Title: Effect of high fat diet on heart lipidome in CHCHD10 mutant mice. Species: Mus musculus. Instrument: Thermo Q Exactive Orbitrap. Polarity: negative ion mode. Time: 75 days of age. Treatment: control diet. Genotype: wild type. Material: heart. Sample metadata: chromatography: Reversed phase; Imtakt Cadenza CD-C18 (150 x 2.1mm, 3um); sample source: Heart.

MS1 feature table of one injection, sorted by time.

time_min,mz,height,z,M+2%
21.13,723.5363,5.9e5,1,22
21.13,822.6031,5.8e5,1,23
21.13,1461.9462,1.0e5,1,-
21.13,995.6645,5.5e4,-,-
21.13,763.6109,4.7e4,-,-
21.15,640.5451,3.1e5,-,-
21.15,1180.7949,1.1e5,1,33
21.15,865.5706,9.5e4,-,-
21.15,922.6614,9.2e4,1,-
21.15,1485.9415,7.2e4,-,-
21.15,916.5683,5.7e4,1,-
21.15,759.5482,4.7e4,-,-
21.17,871.6630,1.6e5,1,-
21.17,848.5812,1.1e5,1,-
21.17,742.5773,1.0e5,1,-
21.17,718.5630,6.9e4,-,-
21.17,1489.9745,5.9e4,1,-
21.18,871.6957,3.6e5,1,15
21.18,939.6832,7.9e4,1,-
21.18,1081.7490,5.7e4,1,-
21.20,877.7056,2.3e5,1,17
21.20,901.6635,1.6e5,1,-
21.20,676.5895,8.9e4,-,-
21.20,851.6679,8.7e4,-,-
21.20,693.5796,7.3e4,1,-
21.20,918.6571,5.9e4,1,-
21.20,764.5969,4.6e4,-,-
21.22,896.6434,2.0e5,1,-
21.22,719.5645,8.1e4,1,-
21.24,856.6254,1.7e5,1,-
21.24,435.3598,5.9e4,-,-
21.24,702.5737,4.4e4,-,-
21.26,818.6295,3.0e5,1,36
21.26,858.6256,2.3e5,1,-
21.26,998.6421,2.1e5,1,16
21.26,947.6450,1.7e5,1,18
21.26,929.6372,1.1e5,-,-
21.26,975.6353,8.7e4,1,-
21.28,930.6547,5.1e5,1,15
21.28,981.6526,4.8e5,1,21
21.28,785.6497,3.0e5,1,16
21.28,903.6361,2.3e5,1,47
21.28,1049.6406,1.5e5,1,18
21.28,703.5688,1.2e5,1,-
21.28,920.6267,1.2e5,1,37
21.28,971.6230,1.0e5,1,44
21.28,686.5774,9.6e4,-,-
21.28,1066.6284,9.1e4,1,-
21.28,997.6278,7.8e4,-,-
21.28,986.7568,7.6e4,1,-
21.28,990.6062,7.0e4,1,-
21.28,1015.6308,6.8e4,1,-
21.28,1032.6203,6.7e4,1,-
21.28,988.6123,5.8e4,1,-
21.28,1043.6243,5.4e4,1,-
21.28,1039.6125,5.3e4,-,-
21.28,946.6306,4.7e4,-,-
21.30,1055.7345,1.1e5,1,-
21.30,1165.7681,8.2e4,1,-
21.32,717.6013,7.7e4,1,-
21.34,830.6087,2.5e5,1,-
21.34,602.8925,1.4e5,-,-
21.34,601.8966,7.5e4,-,-
21.34,271.0551,6.7e4,-,-
21.34,706.5287,4.9e4,-,-
21.36,634.8826,2.8e5,1,33
21.36,874.5974,1.2e5,1,-
21.36,265.1483,1.2e5,1,-
21.36,340.2035,1.2e5,-,-
21.36,769.3537,1.2e5,1,-
21.36,893.6682,8.0e4,1,-
21.36,891.5877,6.8e4,-,-
21.36,900.6701,5.7e4,-,-
21.36,754.3586,5.0e4,1,100
21.38,820.6469,4.7e5,1,13
21.38,633.8864,1.3e5,-,-
21.38,962.6896,8.7e4,1,-
21.38,600.8975,6.6e4,-,-
21.38,888.6329,5.6e4,1,-
21.38,570.9024,5.2e4,-,-
21.38,604.8906,4.9e4,-,-
21.40,780.3748,9.3e4,1,100
21.40,713.6071,4.4e4,-,-
21.44,603.8932,6.4e4,-,-
21.46,299.9194,4.6e4,-,-
21.48,1139.7534,8.3e4,1,-
21.48,740.5993,5.3e4,1,-
21.50,1018.7429,2.8e5,1,21
21.50,786.6033,1.4e5,1,-
21.50,1191.7836,1.3e5,1,32
21.50,1467.9837,9.9e4,-,-
21.50,904.7453,9.3e4,1,-
21.50,254.0649,7.6e4,-,-
21.50,727.4625,7.5e4,1,47
21.50,1031.7337,7.0e4,1,-
21.50,1487.9586,6.4e4,1,-
21.50,790.6335,6.0e4,1,-
21.50,407.1878,5.0e4,-,-
21.52,808.6233,3.6e5,1,15
21.52,752.5512,2.9e5,1,15
